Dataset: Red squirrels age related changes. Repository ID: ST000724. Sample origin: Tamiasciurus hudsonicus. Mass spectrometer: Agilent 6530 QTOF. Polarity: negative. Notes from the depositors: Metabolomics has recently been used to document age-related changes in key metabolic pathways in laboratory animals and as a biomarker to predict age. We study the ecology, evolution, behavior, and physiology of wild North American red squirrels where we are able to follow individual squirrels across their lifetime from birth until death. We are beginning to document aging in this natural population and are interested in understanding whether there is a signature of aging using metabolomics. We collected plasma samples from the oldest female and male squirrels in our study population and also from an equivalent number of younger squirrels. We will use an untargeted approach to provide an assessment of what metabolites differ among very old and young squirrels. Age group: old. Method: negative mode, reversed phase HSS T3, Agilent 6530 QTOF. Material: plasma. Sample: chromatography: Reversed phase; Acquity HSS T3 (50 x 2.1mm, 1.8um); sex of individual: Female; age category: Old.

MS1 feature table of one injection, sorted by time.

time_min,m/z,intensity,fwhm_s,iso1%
9.67,347.150,1.4e3,5,-
9.68,793.860,7.5e3,4,85
9.70,175.097,2.0e3,6,-
9.72,754.326,6.8e3,4,89
9.72,162.839,4.0e3,10,-
9.73,160.841,4.8e3,9,-
9.73,744.837,3.6e3,6,-
9.73,765.318,2.1e3,4,75
9.74,164.835,1.7e3,6,-
9.75,219.846,1.3e3,88,-
9.76,230.082,3.4e3,5,-
9.77,189.112,1.8e3,5,-
9.81,245.150,3.9e3,8,16
9.85,217.108,3.5e3,5,14
9.87,242.944,1.5e3,36,-
9.89,164.927,1.7e3,111,-
9.90,207.930,1.3e3,75,-
9.99,178.977,2.5e3,536,-
10.11,281.082,5.1e3,6,17
10.14,523.218,4.1e3,7,33
10.16,134.866,2.1e3,237,-
10.17,431.211,1.9e3,8,32
10.19,189.113,1.8e3,5,-
10.22,345.154,4.0e3,3,15
10.24,345.156,3.6e3,7,17
10.28,876.410,2.7e3,4,50
10.32,145.087,8.5e3,6,12
10.37,628.800,4.5e3,5,67
10.44,140.986,3.6e3,538,-
10.52,242.944,1.5e3,53,-
10.57,530.734,4.6e3,4,46
10.57,531.235,2.6e3,4,39
10.62,207.050,1.4e3,49,-
10.63,203.128,1.9e3,5,-
10.65,264.012,1.6e3,6,-
10.66,247.022,3.7e3,6,-
10.67,236.993,2.6e3,6,-
10.67,135.045,1.5e3,6,-
10.69,523.219,1.5e3,6,39
10.71,628.243,1.5e3,4,-
10.72,473.146,4.9e3,5,28
10.72,361.151,1.7e3,5,-
10.74,302.107,1.8e3,6,-
10.76,525.234,3.4e3,5,35
10.79,161.045,1.8e3,302,-
10.82,487.305,1.8e3,7,26
10.84,782.386,1.3e3,4,35
10.86,359.135,7.1e3,5,24
10.86,313.129,4.0e3,5,16
10.87,349.106,8.3e3,5,24
10.90,363.180,1.6e3,5,-
10.91,425.146,1.4e3,5,-
10.93,267.040,1.3e3,7,-
10.93,245.056,2.1e3,5,-
10.93,419.168,1.5e3,4,-
10.94,160.842,4.8e3,9,-
10.94,311.962,2.8e3,4,-
10.94,515.286,2.7e3,5,39
10.94,271.050,1.7e3,6,-
10.94,313.960,1.3e3,5,-
10.95,397.184,2.6e3,4,-
10.95,223.074,2.2e3,4,-
10.95,277.068,2.2e3,6,-
10.95,125.097,2.0e3,5,-
10.96,431.211,4.3e3,8,-
10.96,267.037,1.4e3,4,-
11.02,525.233,1.5e3,5,34
11.02,207.046,1.4e3,2,-
11.03,146.941,1.3e3,8,-
11.04,149.060,1.6e3,6,-
11.12,231.123,2.3e3,4,16
11.12,219.846,1.6e3,14,-
11.14,485.167,2.6e3,5,37
11.15,178.050,1.5e3,5,-
11.23,359.170,3.7e3,5,17
11.23,203.128,3.0e3,6,-
11.26,171.102,5.9e3,8,-
11.28,715.809,7.5e3,4,70
11.28,726.799,1.6e3,5,94
11.33,242.945,1.4e3,30,-
11.34,413.172,2.8e3,5,24
11.34,423.203,1.9e3,4,28
11.36,687.265,1.4e3,4,67
11.37,676.275,3.6e3,5,74
11.38,666.786,2.1e3,5,-
11.38,359.171,1.5e3,5,-
11.49,529.265,2.8e3,5,34
11.55,485.165,2.7e3,5,29
11.56,177.055,2.3e3,5,-
11.57,173.118,3.1e3,5,11
11.57,445.190,1.3e3,11,-
11.58,243.124,3.9e3,5,12
11.58,221.946,1.5e3,75,-
11.58,207.051,1.4e3,27,-
11.62,199.097,1.9e3,8,-
11.65,525.235,8.6e3,6,30
11.69,527.249,2.7e3,10,32
11.69,413.143,1.9e3,6,-
11.73,243.124,3.8e3,5,14
11.75,359.171,2.0e3,6,21
11.77,509.238,2.0e3,5,38
11.79,829.305,4.1e3,17,91
11.79,178.051,1.5e3,5,-
11.84,341.125,2.1e3,16,-
11.85,203.129,1.8e3,6,-
11.86,445.190,4.9e3,10,28
11.92,227.091,2.2e3,5,-
12.01,273.170,3.6e3,5,21
12.02,207.930,1.6e3,140,-
12.03,279.065,1.5e3,6,-
12.05,279.068,1.6e3,10,-
12.07,457.111,1.7e3,5,-
12.08,164.927,2.0e3,99,-
12.10,347.150,4.3e3,6,25
12.16,341.127,1.8e3,7,-
12.21,175.021,1.5e3,13,-
12.24,273.171,2.4e3,5,21
12.28,595.241,1.8e3,6,37
12.28,427.171,1.5e3,5,-
12.30,345.157,1.7e3,5,-
12.31,331.129,1.5e3,7,-
12.33,199.097,4.1e3,5,11
12.33,242.945,1.4e3,46,-
12.35,130.951,1.3e3,29,-
12.37,259.816,1.4e3,119,-
12.38,525.235,3.2e3,8,32
12.40,219.847,1.8e3,132,-
12.43,341.124,3.3e3,11,24
12.43,213.113,1.8e3,6,-
12.44,171.102,2.3e3,6,-
12.44,214.144,2.0e3,4,-
12.46,529.262,1.8e3,5,36
12.49,509.239,2.0e3,6,30
12.54,527.250,4.3e3,9,32
12.56,241.109,1.4e3,4,-
12.60,414.147,1.3e3,7,-
12.61,130.950,1.4e3,7,-
12.62,403.115,3.0e3,6,18
12.62,427.163,1.7e3,6,-
12.62,481.130,1.4e3,6,-
12.63,413.144,6.8e3,6,21
12.63,509.239,2.6e3,5,34
12.63,360.239,2.1e3,5,22
12.63,691.319,1.5e3,4,40
12.63,171.102,1.8e3,6,-
12.64,255.822,3.7e3,153,-
12.66,429.195,3.2e3,10,22
12.68,201.112,1.3e3,6,-
12.69,525.234,1.4e3,8,32
12.70,541.265,2.9e3,5,30
12.76,527.250,2.9e3,5,31
12.76,329.105,1.4e3,3,-
12.78,359.171,1.5e3,5,35
12.79,359.174,1.4e3,7,-
12.82,473.275,1.4e3,5,29
12.83,205.839,4.2e3,159,-
12.83,242.944,1.8e3,23,-
12.87,511.255,5.5e3,5,25
12.90,130.951,1.3e3,6,-
12.91,207.836,4.2e3,159,-
12.91,207.050,1.3e3,24,-
12.93,509.239,1.8e3,8,31
12.94,345.155,5.2e3,5,23
12.94,429.195,3.0e3,10,25
12.95,207.930,1.7e3,41,-
12.95,157.086,1.6e3,6,-
12.95,523.218,1.4e3,7,-
12.95,179.061,1.3e3,5,-
12.99,273.170,1.3e3,7,26
13.01,173.117,3.0e3,6,-
13.01,179.064,1.5e3,5,-
13.06,360.239,6.2e3,7,22
13.06,130.948,1.6e3,10,-
13.08,423.199,1.4e3,6,-
13.10,265.851,1.6e3,83,-
13.11,209.834,1.4e3,108,-
13.13,257.819,3.5e3,158,-
13.14,507.224,6.6e3,5,28
13.15,331.152,2.8e3,4,23
13.15,277.082,1.5e3,9,-
13.18,385.187,7.8e3,5,25
13.18,223.095,1.8e3,6,-
13.19,313.119,1.9e3,5,-
13.20,537.234,3.4e3,6,29
13.29,227.089,3.2e3,6,-
13.29,217.060,1.5e3,7,-
13.29,200.129,1.6e3,5,-
13.36,265.850,1.4e3,8,-
13.37,511.255,1.3e3,7,28
13.39,221.843,1.5e3,64,-
13.39,265.852,1.5e3,20,-
13.43,134.867,1.8e3,48,-
13.45,539.249,2.0e3,5,35
13.47,207.050,1.5e3,41,-
13.49,190.934,1.9e3,13,-
13.50,293.105,1.9e3,13,-
13.50,207.931,1.5e3,37,-
13.51,223.098,2.4e3,6,17
13.52,429.209,1.3e3,5,29
13.54,130.948,1.7e3,35,-
13.56,523.220,2.4e3,5,26
13.58,221.843,1.3e3,11,-
13.59,405.192,8.4e3,5,23
13.59,313.120,1.9e3,5,18
13.59,273.170,1.6e3,6,-
13.60,422.182,1.8e3,5,-
13.62,242.945,1.6e3,37,-
13.65,431.213,1.3e3,7,-
13.66,173.118,2.2e3,5,-
13.67,169.086,2.7e3,5,10
13.69,513.271,4.5e3,7,34
13.69,311.900,1.7e3,9,-
13.70,359.171,4.2e3,5,21
13.72,163.076,3.1e3,5,-
13.72,217.048,3.0e3,5,13
13.72,149.060,2.2e3,7,-
13.73,309.903,2.2e3,7,-
13.73,279.019,1.8e3,6,-
13.74,511.254,1.3e3,7,-
13.75,236.080,1.4e3,10,-
13.76,187.133,1.4e3,6,-
13.76,253.105,1.3e3,7,-
13.79,327.146,4.0e3,5,23
13.79,525.237,3.2e3,5,34
13.79,236.078,1.9e3,16,-
13.80,387.202,3.7e3,6,20
13.80,523.253,1.8e3,5,27
13.81,427.179,1.6e3,16,31
13.82,343.140,1.6e3,6,-
13.82,375.182,1.3e3,7,-
13.84,209.833,1.3e3,12,-
13.89,493.245,1.5e3,6,31
13.90,385.187,2.8e3,6,21
13.92,207.931,1.4e3,15,-
13.94,411.089,2.7e3,14,-
13.97,146.939,1.5e3,10,-
13.98,509.240,6.0e3,6,30
13.98,411.183,2.0e3,12,-
13.98,134.865,1.6e3,4,-
13.98,327.145,1.3e3,11,-
13.98,219.849,1.3e3,8,26
13.99,413.199,1.9e3,11,-
14.00,513.271,2.3e3,5,-
14.01,263.072,2.4e3,6,20
14.01,219.846,1.6e3,11,-
14.03,424.198,4.7e3,7,30
14.03,130.946,2.6e3,11,-
14.03,331.191,2.0e3,4,20
14.04,493.153,1.6e3,6,-
14.04,475.194,1.6e3,4,29
14.04,225.112,1.5e3,7,-
14.09,385.186,1.4e3,5,-
14.10,667.333,3.6e3,9,36
14.10,515.287,2.0e3,5,31
14.10,207.050,1.3e3,25,-
14.12,509.239,6.7e3,5,31
14.13,493.244,4.2e3,5,33
14.14,349.202,1.6e3,8,31
14.16,134.867,1.7e3,37,-
14.16,313.121,1.4e3,4,-
14.19,523.226,2.0e3,4,-
14.28,183.102,1.7e3,6,-
14.28,207.931,1.4e3,34,-
14.29,265.851,1.7e3,43,-
14.30,209.833,1.4e3,30,-
14.34,213.113,2.7e3,5,17
14.34,469.144,1.3e3,11,34
14.34,343.140,4.8e3,5,-
14.34,479.173,3.6e3,10,31
14.34,228.160,3.1e3,4,-
14.37,246.151,1.4e3,5,-
14.38,509.240,1.5e3,11,35
14.47,173.118,3.0e3,5,-
14.49,515.287,4.1e3,5,33
14.49,669.281,1.5e3,7,42
14.49,327.146,1.9e3,4,-
14.49,263.072,1.3e3,5,-
14.50,247.084,1.4e3,11,-
14.52,242.942,1.6e3,4,-
14.54,207.051,1.3e3,27,-
14.56,511.255,2.7e3,6,30
14.58,377.197,1.6e3,5,-
14.60,347.185,1.9e3,6,26
14.62,293.105,1.9e3,51,-
14.63,465.178,1.9e3,5,37
14.64,229.146,1.7e3,5,-
14.66,667.334,1.5e3,5,-
14.67,421.187,1.5e3,5,27
14.68,511.260,1.7e3,4,-
14.69,519.185,2.0e3,4,28
14.76,413.193,5.3e3,8,-
14.78,248.961,1.4e3,48,-
14.79,509.240,1.9e3,19,31
14.79,414.198,1.7e3,8,-
14.79,269.839,1.4e3,68,-
14.80,221.083,1.8e3,7,-
14.81,221.080,2.1e3,6,-
14.84,579.242,1.4e3,6,39
14.89,207.137,1.3e3,5,-
14.89,653.355,3.2e3,5,38
14.91,219.847,1.7e3,59,20
14.92,413.170,3.5e3,4,24
14.93,233.094,1.7e3,15,-
14.97,171.102,1.3e3,8,-
14.99,467.192,2.7e3,5,32
14.99,455.136,1.5e3,5,33
15.00,413.165,3.6e3,19,-
15.02,387.202,2.3e3,5,29
15.04,427.180,4.3e3,28,-
15.05,383.114,8.6e3,6,23
15.05,207.931,1.4e3,35,-
15.08,523.225,1.6e3,4,-
15.08,237.112,1.4e3,5,-
15.08,271.835,1.4e3,23,-
15.09,183.102,2.3e3,9,18
15.09,221.946,2.3e3,189,-
15.14,513.269,2.3e3,7,33
15.14,226.145,2.0e3,6,-
15.17,415.213,2.9e3,13,31
15.18,251.095,1.9e3,18,-
15.18,265.852,1.4e3,49,-
15.18,527.216,1.3e3,4,27
15.21,345.170,7.4e3,5,21
15.21,359.186,2.4e3,7,25
15.22,229.144,4.6e3,5,-
15.23,163.896,1.4e3,48,-
15.24,329.161,3.5e3,5,-
15.24,289.112,1.6e3,8,-
15.26,207.930,1.4e3,16,-
15.27,221.118,6.0e3,6,16
15.27,509.242,2.6e3,13,-
15.28,187.133,1.7e3,5,-
15.30,193.091,2.7e3,6,-
15.36,329.161,3.4e3,5,17
15.40,361.206,3.9e3,2,-
15.41,221.843,1.5e3,112,-
15.42,313.156,1.3e3,4,-
15.44,297.147,3.5e3,9,14
15.44,399.194,1.6e3,5,-
15.45,199.134,1.9e3,7,-
15.45,361.201,3.5e3,3,-
15.47,510.252,4.1e3,8,-
15.47,421.151,2.2e3,5,26
15.48,635.318,2.4e3,5,36
15.48,271.835,1.3e3,18,-
15.50,453.213,6.3e3,5,26
15.50,531.223,1.3e3,5,42
15.51,269.139,5.0e3,5,20
15.53,329.142,1.6e3,5,-
15.54,251.092,2.6e3,9,25
15.54,129.128,1.4e3,8,-
15.55,207.931,1.4e3,4,-
15.58,265.851,1.4e3,22,-
15.59,247.083,2.0e3,80,-
15.59,219.847,1.8e3,40,-
15.60,391.211,5.1e3,5,27
15.60,507.259,4.3e3,5,26
15.60,313.120,3.4e3,5,22
15.61,363.217,3.4e3,5,24
15.61,185.118,3.2e3,5,14
15.61,381.184,2.4e3,5,26
15.64,173.118,4.9e3,6,14
15.64,359.185,2.8e3,8,25
15.65,201.148,1.5e3,6,-
15.65,255.822,3.4e3,226,-
15.66,509.241,2.7e3,6,38
15.68,523.255,1.8e3,7,40
15.69,207.930,1.4e3,23,-
15.71,227.128,5.1e3,5,18
15.73,134.865,1.7e3,36,-
15.74,547.220,6.0e3,5,29
15.75,453.213,5.5e3,5,28
15.75,514.284,2.5e3,8,36
15.77,441.177,2.6e3,6,-
15.79,511.255,2.4e3,8,36
15.80,313.119,5.8e3,5,19
15.80,430.199,1.4e3,38,-
15.80,248.959,1.4e3,8,-
15.83,401.213,1.9e3,6,30
15.84,411.238,3.1e3,5,26
15.84,427.193,1.6e3,5,29
15.85,291.067,5.3e3,9,21
15.85,309.086,1.5e3,6,-
15.86,429.196,5.5e3,37,-
15.91,269.140,1.5e3,8,-
15.91,289.120,1.4e3,10,32
15.92,209.155,1.7e3,6,-
15.93,321.132,1.5e3,6,-
15.96,453.213,2.8e3,5,22
15.96,537.271,2.0e3,5,-
15.99,530.280,4.4e3,7,-
15.99,310.164,1.6e3,5,-
16.00,278.152,1.3e3,5,-
16.00,495.261,1.4e3,7,39
16.01,309.075,2.4e3,3,-
16.02,531.282,1.4e3,8,-
16.04,331.155,4.5e3,5,22
16.04,263.072,2.4e3,26,-
16.06,207.930,1.3e3,8,-
16.07,253.107,2.6e3,4,-
